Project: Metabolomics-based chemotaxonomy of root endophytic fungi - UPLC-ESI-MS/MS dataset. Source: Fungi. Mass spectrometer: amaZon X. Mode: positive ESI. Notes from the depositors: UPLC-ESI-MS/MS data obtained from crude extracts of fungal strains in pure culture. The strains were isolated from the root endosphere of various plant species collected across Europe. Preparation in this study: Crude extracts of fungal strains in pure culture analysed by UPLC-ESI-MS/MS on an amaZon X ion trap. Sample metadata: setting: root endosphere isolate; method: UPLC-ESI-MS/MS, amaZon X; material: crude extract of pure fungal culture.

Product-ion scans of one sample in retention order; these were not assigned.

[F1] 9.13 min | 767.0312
215.104	3
219.065	14
275.037	3
279.047	4
280.068	4
307.068	33
308.101	6
331.092	4
349.060	4
370.064	3
412.158	12
413.148	3
415.059	2
431.162	3
433.114	100
434.121	21
475.074	6
494.028	2
511.142	6
664.149	12
665.128	6
705.226	3
713.275	3
730.260	5
731.309	4
733.235	2
734.246	3
735.257	3
739.149	14
740.233	8
746.214	5
747.115	9
747.455	5
748.226	12
749.208	5
750.257	4

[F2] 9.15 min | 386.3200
120.106	30
121.067	4
167.073	2
284.283	3
310.250	3
324.338	100
325.316	23
342.302	72
343.317	15
354.311	4
367.154	7
368.252	3
369.187	4

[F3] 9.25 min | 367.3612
307.106	8
308.033	2
311.081	11
312.099	3
316.057	2
319.057	3
321.104	5
323.082	2
334.036	20
335.064	5
337.026	5
348.226	3
349.087	100
350.053	29
351.012	2
352.014	6

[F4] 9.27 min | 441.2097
203.120	4
215.170	4
229.108	4
231.109	6
253.143	5
265.104	4
267.135	5
281.144	8
283.187	8
285.150	6
295.127	6
297.170	6
300.252	5
313.120	4
315.159	6
325.185	6
327.188	4
339.173	4
363.145	5
365.269	5
367.239	4
381.231	8
393.178	18
395.230	11
397.215	26
399.312	8
405.275	10
409.182	8
411.209	9
412.196	4
413.279	5
419.101	5
421.272	57
422.201	24
423.186	100
424.163	31

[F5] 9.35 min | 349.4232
123.019	5
133.051	2
136.022	5
145.054	21
175.116	6
184.053	7
218.967	9
222.772	15
232.053	7
238.927	4
240.990	9
250.959	3
278.811	2
283.178	29
289.209	7
304.991	13
312.272	7
313.051	3
313.242	20
317.084	4
319.082	3
320.120	9
328.116	9
329.055	5
329.970	34
330.073	7
331.116	100
331.409	32
331.931	6
332.135	16
332.305	3
337.932	14

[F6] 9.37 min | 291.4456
119.124	4
121.100	8
131.069	4
133.134	5
135.109	6
145.131	3
147.132	7
149.119	9
153.061	2
157.058	4
159.132	6
161.110	8
163.092	8
171.084	9
173.147	4
175.125	17
177.113	7
185.139	6
189.069	8
193.113	5
195.139	4
199.173	6
203.072	4
207.111	7
209.144	2
215.177	4
217.175	44
218.154	4
221.066	8
231.193	22
235.147	7
241.155	57
242.156	9
259.164	100
260.176	11
273.152	3

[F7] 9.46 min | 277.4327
121.111	27
123.126	14
133.085	12
135.047	16
147.104	12
149.123	22
153.045	16
157.126	9
159.080	10
161.064	21
163.163	16
171.070	27
173.113	8
175.073	32
177.124	9
179.036	7
185.093	12
189.108	21
193.095	20
195.013	6
199.053	6
201.084	5
202.961	7
203.120	5
207.108	49
207.212	8
208.112	8
217.153	55
218.242	12
221.078	29
231.150	19
235.199	10
241.139	100
242.151	14
259.149	96
260.175	33

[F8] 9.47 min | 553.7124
227.116	16
255.148	12
259.157	14
277.201	26
278.179	9
282.215	12
290.338	8
295.085	9
295.341	12
301.232	13
317.129	17
321.169	8
351.236	13
353.162	11
364.254	13
365.331	8
381.216	8
386.209	9
389.148	11
399.344	29
405.116	8
419.299	12
424.053	10
425.273	17
439.390	16
447.163	9
449.155	8
479.337	8
480.223	10
484.159	10
499.380	47
517.372	100
518.403	32
519.339	11
535.313	82
536.579	8

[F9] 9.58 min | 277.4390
105.084	4
107.099	5
121.082	13
123.139	14
133.060	7
135.105	17
147.111	18
149.125	18
153.101	8
157.065	8
159.133	8
161.158	15
163.119	11
167.097	7
171.121	21
173.095	5
175.114	14
177.149	12
179.162	7
185.125	14
189.122	26
193.106	19
195.089	8
203.091	9
207.120	56
208.080	4
215.215	5
217.157	45
218.111	9
221.151	24
231.167	23
241.158	89
242.209	10
257.153	5
259.162	100
260.189	13

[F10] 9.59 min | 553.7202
241.176	11
259.119	11
289.158	11
317.247	15
341.137	14
347.251	10
349.165	13
363.238	11
375.086	10
379.214	15
380.227	12
381.174	18
387.381	10
399.351	28
400.307	15
415.215	11
425.311	11
429.382	13
439.426	14
493.226	19
494.206	12
499.365	19
500.326	13
517.123	13
517.407	59
518.359	44
520.246	20
521.231	13
522.299	10
524.254	21
534.400	73
535.333	100
536.041	27
536.370	49
537.163	21
537.433	12

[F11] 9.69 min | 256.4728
130.104	100
135.116	11
155.116	4
156.052	24
157.084	7
171.084	5
181.156	6
219.182	29
221.272	8
237.280	29
237.989	22

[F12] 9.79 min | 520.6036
184.031	98
185.012	4
502.264	100
503.335	27
504.355	4

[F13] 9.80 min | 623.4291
241.195	2
351.147	6
369.131	34
370.101	4
405.157	5
423.171	100
424.139	13
425.142	4
441.173	15
477.216	37
478.261	7
495.225	45
496.216	7
497.213	2
551.168	80
552.192	20
553.109	3
569.198	92
570.185	16
576.147	3
603.361	3
604.171	4

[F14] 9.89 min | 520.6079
184.059	57
185.029	3
502.319	100
503.276	24
504.334	3

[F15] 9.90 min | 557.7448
171.053	10
201.106	14
211.105	12
221.233	16
225.085	10
251.150	10
257.122	13
259.084	14
265.123	14
279.150	13
280.305	10
301.188	14
319.251	21
321.266	19
324.342	10
361.382	15
381.233	13
383.309	27
387.323	12
401.348	13
402.322	11
409.279	20
413.427	13
415.270	11
423.451	21
437.322	18
445.333	12
459.519	15
473.332	22
475.420	13
487.303	15
503.502	37
521.390	77
522.383	24
539.415	100
540.422	34

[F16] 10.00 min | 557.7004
185.044	10
261.231	11
261.995	12
273.166	10
277.248	14
279.204	76
301.193	10
327.191	17
335.266	10
366.212	10
369.120	10
389.131	10
401.278	10
403.405	31
404.309	12
409.270	11
415.204	18
416.252	37
425.257	13
439.366	10
445.294	35
481.226	12
499.234	14
503.438	18
512.090	13
513.307	12
520.363	15
521.404	56
522.439	26
523.283	10
525.071	10
538.306	25
539.326	100
540.187	32
540.464	26
541.336	27

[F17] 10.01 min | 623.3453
192.966	4
229.082	3
262.981	6
299.167	13
312.944	3
349.123	62
369.074	3
419.154	36
423.170	5
468.139	2
469.133	36
477.221	3
495.229	3
551.210	4
569.141	3
586.301	2
604.191	4
605.229	3
606.264	3
621.354	100

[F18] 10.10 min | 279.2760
119.129	7
121.093	13
123.108	20
131.092	15
133.133	9
135.100	30
137.107	25
145.085	9
147.108	10
149.072	24
151.060	10
153.083	14
159.113	7
161.092	12
163.103	26
165.122	18
167.013	18
173.059	19
175.160	8
177.094	26
179.119	12
181.109	9
187.184	16
188.121	6
191.054	6
195.080	18
209.144	18
215.083	7
219.188	27
223.067	12
241.236	8
243.209	100
244.243	16
259.257	11
261.143	85
262.085	11

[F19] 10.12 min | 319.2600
105.084	7
117.044	3
145.021	3
147.147	15
170.928	11
193.178	6
212.083	3
217.022	14
220.991	10
232.146	2
247.101	11
251.783	7
255.023	10
264.271	5
270.053	5
273.115	7
282.053	11
282.993	14
286.022	10
290.095	29
290.233	4
296.928	9
299.036	13
300.176	10
301.187	100
302.089	17

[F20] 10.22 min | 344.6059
102.089	48
118.087	2
120.092	100
138.144	3
299.836	2
300.304	64
301.287	19
313.107	5
325.174	6
326.321	2

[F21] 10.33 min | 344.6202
102.097	59
115.137	5
120.099	100
121.089	4
143.958	3
163.004	14
163.928	6
171.990	3
207.053	4
214.116	5
223.022	5
234.114	3
237.084	4
240.116	15
244.993	7
252.241	7
254.960	5
288.866	15
293.115	5
298.234	6
299.178	12
300.222	58
301.315	30
301.775	12
309.030	14
311.110	9
313.111	26
313.258	12
323.741	8
325.274	35
327.023	8
328.097	8
336.309	4

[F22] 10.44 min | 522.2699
184.024	100
185.072	6
433.180	2
504.298	80
505.299	24

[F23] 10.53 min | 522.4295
184.053	93
185.052	6
315.150	7
387.157	2
434.302	3
460.111	2
485.332	3
487.592	3
502.364	3
503.362	10
503.859	2
504.321	100
505.354	22
506.329	11
514.054	3

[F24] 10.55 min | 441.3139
379.196	9
380.225	2
397.175	100
398.223	21
399.230	4
423.187	38
424.124	10
425.115	2

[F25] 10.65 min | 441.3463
150.049	4
185.995	3
191.081	12
201.110	3
227.147	5
234.998	5
254.209	5
267.812	3
279.147	4
292.998	7
296.143	5
309.067	8
312.900	4
316.176	3
317.164	5
323.057	5
335.234	5
339.203	5
367.148	4
368.308	3
371.147	4
376.064	5
379.178	12
380.278	21
380.898	4
381.383	4
395.183	14
396.270	4
397.168	100
398.203	13
405.310	6
422.153	16
423.202	53
424.122	9
424.323	10
425.122	8

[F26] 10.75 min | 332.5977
240.251	100
241.283	21
295.101	8
296.248	5
313.181	13
314.162	2

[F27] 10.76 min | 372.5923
148.086	2
265.284	2
283.248	100
284.238	19
300.268	11
310.308	28
311.259	6
353.247	5
354.333	11
355.301	4

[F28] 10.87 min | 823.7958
330.999	4
369.096	14
380.303	4
423.160	28
424.087	10
441.258	9
477.263	26
479.272	5
495.123	5
508.231	5
516.199	6
551.162	6
552.239	5
569.248	57
570.161	11
605.339	3
623.246	100
624.228	39
641.382	8
644.609	4
677.314	38
678.347	11
695.355	23
696.349	8
751.289	41
752.367	15
753.259	6
769.322	63
770.335	23
771.254	4
793.148	4
803.286	4
804.218	3
805.326	3
806.293	4
821.581	3

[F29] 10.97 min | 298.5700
179.991	7
183.119	84
184.093	9
243.109	3
251.222	5
252.272	3
261.200	7
262.247	3
279.190	100
279.827	3
280.202	19
281.042	3

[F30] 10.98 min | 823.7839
369.111	10
415.204	9
423.202	51
424.116	9
441.147	8
467.235	25
477.274	27
487.190	9
526.208	11
551.223	19
569.228	39
570.276	21
623.287	100
624.242	34
657.180	9
677.286	59
678.279	10
683.255	11
695.270	32
751.291	43
752.231	20
764.288	10
769.297	50
770.309	15
775.447	29
776.389	11
778.153	9
791.173	11
794.560	29
795.565	11
803.477	25
804.455	27
805.427	31
806.183	9
806.495	19
807.499	12

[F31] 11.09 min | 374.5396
144.068	5
147.183	2
170.018	8
175.104	13
176.144	2
177.149	8
178.208	3
184.140	3
188.120	3
200.069	8
205.185	3
304.124	3
328.160	3
346.200	28
347.246	4
356.174	100
357.202	26

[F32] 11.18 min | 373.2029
118.084	5
120.101	88
121.117	12
140.022	4
144.032	9
154.022	6
170.046	3
175.156	13
177.053	5
200.080	10
205.178	12
247.022	4
252.053	2
259.085	3
275.115	3
326.306	10
328.377	100
335.208	2
337.397	3
343.397	7
346.163	19
346.332	4
353.257	45
353.699	2
354.276	9
355.084	2
355.338	4
355.749	3
356.235	39

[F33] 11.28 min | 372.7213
102.083	11
103.105	5
120.105	100
172.110	7
175.054	7
184.136	5
191.245	5
227.084	7
242.980	9
259.002	74
260.095	12
261.178	5
268.280	10
275.210	5
283.243	12
289.172	11
296.315	7
297.326	8
307.084	6
310.091	5
311.155	7
313.209	5
326.179	7
328.302	91
329.041	12
329.298	26
331.275	12
335.332	5
336.264	11
344.301	7
350.773	5
353.124	35
353.335	42
354.248	25
355.163	10
356.194	31

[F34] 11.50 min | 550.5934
184.023	7
235.073	6
236.077	100
237.031	16
238.019	9
294.092	14
295.130	18
317.215	19
335.211	38
336.156	12
363.186	8
393.166	11
402.143	6
403.212	20
405.274	12
415.258	6
418.234	7
421.226	6
439.140	8
445.339	47
446.279	21
447.306	31
448.295	9
461.277	28
462.214	9
465.294	7
489.253	13
491.228	14
504.230	7
514.187	6
531.139	7
531.420	21
532.355	17
533.226	32
534.263	11
534.555	6

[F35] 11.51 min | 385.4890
134.134	23
141.959	14
155.022	14
203.192	57
211.959	13
235.241	28
239.209	21
241.146	16
242.866	14
243.743	17
248.901	14
254.897	24
259.084	51
260.116	24
285.302	18
293.116	17
295.927	9
296.210	17
298.334	20
310.303	48
314.272	12
324.172	17
325.272	14
325.834	19
326.287	13
327.272	28
329.960	49
336.115	36
339.215	11
342.120	21
349.303	11
362.746	27
366.207	47
367.250	100
368.075	64
369.357	21

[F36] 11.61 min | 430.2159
233.140	2
261.046	2
301.191	8
311.287	90
312.271	27
315.164	100
316.161	17
317.169	75
318.187	13
319.114	11
325.336	3
410.271	8
411.214	7
412.242	6
420.272	4

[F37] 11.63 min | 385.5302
154.116	17
161.209	12
175.148	13
180.116	12
184.959	19
198.928	20
203.147	14
217.079	26
239.146	22
241.096	12
247.084	12
258.116	15
269.116	13
271.053	12
284.897	12
293.146	15
296.084	17
297.226	17
310.282	26
311.192	23
313.243	14
324.315	59
328.123	21
329.092	19
338.125	25
342.329	22
342.910	36
343.200	59
349.289	18
354.938	21
362.022	12
366.273	84
367.170	100
368.422	50
369.163	31
374.085	34

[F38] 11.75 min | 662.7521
196.172	3
218.055	7
336.175	91
337.186	16
338.211	5
354.166	10
367.305	2
449.214	23
450.234	6
467.202	3
481.205	5
549.227	100
550.243	22
551.204	4
562.316	2
618.297	3
628.397	2
643.420	3
644.560	3
645.286	3
646.211	2
652.755	3
653.150	2

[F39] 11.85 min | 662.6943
218.177	15
219.055	8
317.197	11
331.085	9
333.203	9
335.180	10
336.153	100
337.157	28
349.161	13
351.124	15
353.253	14
393.254	10
413.101	9
449.276	42
481.181	11
481.412	8
485.125	16
495.253	18
527.347	14
543.381	18
549.249	93
550.260	25
551.268	39
578.318	14
579.426	11
588.343	8
598.135	9
603.244	12
607.260	22
608.305	9
625.320	24
626.360	19
627.365	10
643.297	24
644.322	31
645.408	27

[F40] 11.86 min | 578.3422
264.062	3
405.345	3
532.381	100
533.344	32
534.310	7
534.464	3
550.380	12
551.341	27
552.302	10
553.274	2
576.363	7
